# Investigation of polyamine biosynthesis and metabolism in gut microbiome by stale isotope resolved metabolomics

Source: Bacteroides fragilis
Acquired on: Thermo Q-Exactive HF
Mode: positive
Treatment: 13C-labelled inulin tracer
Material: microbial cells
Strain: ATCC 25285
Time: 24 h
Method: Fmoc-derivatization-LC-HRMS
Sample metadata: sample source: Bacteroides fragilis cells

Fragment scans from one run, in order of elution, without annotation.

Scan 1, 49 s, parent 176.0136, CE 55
55.9352 = 16
78.9977 = 28
91.0549 = 16
97.0081 = 98
106.9924 = 49
120.0241 = 23
125.0029 = 100
129.0339 = 24
146.9612 = 12
147.0444 = 16
148.0551 = 24

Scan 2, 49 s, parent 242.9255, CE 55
60.0814 = 30
184.2010 = 31
204.8657 = 34
204.8752 = 100
211.8474 = 26
223.9951 = 31

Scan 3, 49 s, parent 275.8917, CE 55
68.0525 = 27
90.9771 = 100
119.0906 = 23
166.9326 = 23

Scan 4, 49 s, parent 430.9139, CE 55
90.9773 = 100
158.9644 = 7
304.8776 = 2

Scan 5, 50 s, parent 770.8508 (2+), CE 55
158.9642 = 100
226.9517 = 48

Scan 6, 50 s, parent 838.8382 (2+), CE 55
158.9643 = 100
226.9518 = 71

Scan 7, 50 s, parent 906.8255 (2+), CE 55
158.9643 = 100
226.9517 = 83

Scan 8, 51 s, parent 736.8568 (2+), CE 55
158.9643 = 100
226.9517 = 75
304.8681 = 3

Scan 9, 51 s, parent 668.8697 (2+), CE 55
158.9643 = 100
205.1485 = 2
226.9517 = 56

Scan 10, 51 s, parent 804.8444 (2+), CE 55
158.9643 = 100
226.9517 = 92
227.9552 = 2
362.9259 = 2

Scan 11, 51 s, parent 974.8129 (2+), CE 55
158.9642 = 98
226.9516 = 100
362.9266 = 3

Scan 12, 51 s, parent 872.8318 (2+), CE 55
158.9643 = 86
226.9517 = 100
227.9550 = 3
362.9265 = 3

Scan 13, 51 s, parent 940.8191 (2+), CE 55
158.9643 = 75
226.9517 = 100
227.9550 = 2
362.9266 = 5

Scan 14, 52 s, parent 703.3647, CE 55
90.9772 = 100
158.9642 = 32
226.9516 = 5

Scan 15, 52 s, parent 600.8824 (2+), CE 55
88.4506 = 2
90.9277 = 2
90.9772 = 100
124.9334 = 2
126.1231 = 2
158.4836 = 2
158.9643 = 78
160.9648 = 2
202.9197 = 3
202.9310 = 13
226.9517 = 31
238.9850 = 2
304.8619 = 5
304.8829 = 5
313.0850 = 2
568.4700 = 3
765.1893 = 3
1044.8508 = 2
1158.8357 = 2

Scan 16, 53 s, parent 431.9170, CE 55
90.9772 = 100
91.9806 = 3
158.9642 = 7

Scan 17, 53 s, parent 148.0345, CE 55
58.9350 = 88
62.9332 = 87
77.1029 = 87
112.0186 = 100
121.0290 = 98
130.1158 = 86
143.8910 = 88

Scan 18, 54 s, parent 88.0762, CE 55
60.0022 = 1
70.0377 = 2
70.0658 = 2
71.0610 = 1
88.0763 = 100

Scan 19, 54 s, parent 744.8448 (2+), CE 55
106.9511 = 12
134.0193 = 2
158.9642 = 100
174.9380 = 14
200.9524 = 29
226.9516 = 94
227.9555 = 3
242.9257 = 20
304.8611 = 5
304.8822 = 8
669.4958 = 2
998.4827 = 2

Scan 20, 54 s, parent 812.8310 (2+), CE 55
132.9875 = 3
134.0191 = 3
158.9643 = 100
174.9382 = 14
200.9526 = 18
226.9517 = 96
227.9549 = 3
242.9259 = 22
304.8755 = 10
362.9258 = 2

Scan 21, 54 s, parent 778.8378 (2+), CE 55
158.9643 = 100
174.9383 = 13
226.9517 = 88
242.9257 = 18

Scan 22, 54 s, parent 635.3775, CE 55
90.9772 = 100
158.9642 = 25
226.9513 = 3

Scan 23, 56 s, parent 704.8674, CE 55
90.9772 = 100
91.9806 = 6
92.9814 = 6
158.9642 = 32
159.9677 = 4
159.9982 = 14
160.9683 = 3
162.0503 = 3
226.9517 = 3

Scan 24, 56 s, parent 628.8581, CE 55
90.9773 = 100
132.0329 = 4
159.9987 = 4
220.9348 = 29
304.8746 = 7
352.8405 = 4
375.9371 = 4
420.8368 = 4

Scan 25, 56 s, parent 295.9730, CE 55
90.9772 = 40
159.9983 = 100
160.0347 = 2
192.0811 = 6

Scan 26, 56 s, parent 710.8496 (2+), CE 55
106.9510 = 19
158.9642 = 100
159.9985 = 15
165.0120 = 2
174.9381 = 11
176.0658 = 3
176.9369 = 3
184.0500 = 2
213.7389 = 2
226.9517 = 73
242.9261 = 18
258.9794 = 7
298.6896 = 2
330.8081 = 2
514.2252 = 2
874.2013 = 2
1042.0165 = 3
1164.9174 = 2

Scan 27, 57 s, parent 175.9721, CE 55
60.9122 = 21
72.0815 = 37
97.0081 = 36
115.1142 = 37
116.0984 = 100
119.0030 = 20

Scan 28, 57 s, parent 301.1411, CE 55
58.0660 = 51
62.9825 = 32
67.0905 = 29
80.9958 = 31
81.0706 = 43
84.0814 = 58
97.1210 = 33
99.0446 = 73
102.0919 = 100
110.0718 = 72
116.0213 = 34
123.1173 = 53
144.8368 = 30
145.0498 = 40
149.0100 = 30
162.0593 = 29
202.1081 = 40

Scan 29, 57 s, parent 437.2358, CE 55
55.9945 = 2
71.0847 = 2
71.1000 = 2
299.1229 = 2
332.6824 = 2
437.2362 = 100

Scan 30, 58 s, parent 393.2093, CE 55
63.0701 = 2
84.0811 = 2
103.0653 = 2
120.9875 = 3
159.9979 = 3
297.8484 = 2
304.8603 = 4
304.8809 = 5
393.2095 = 100
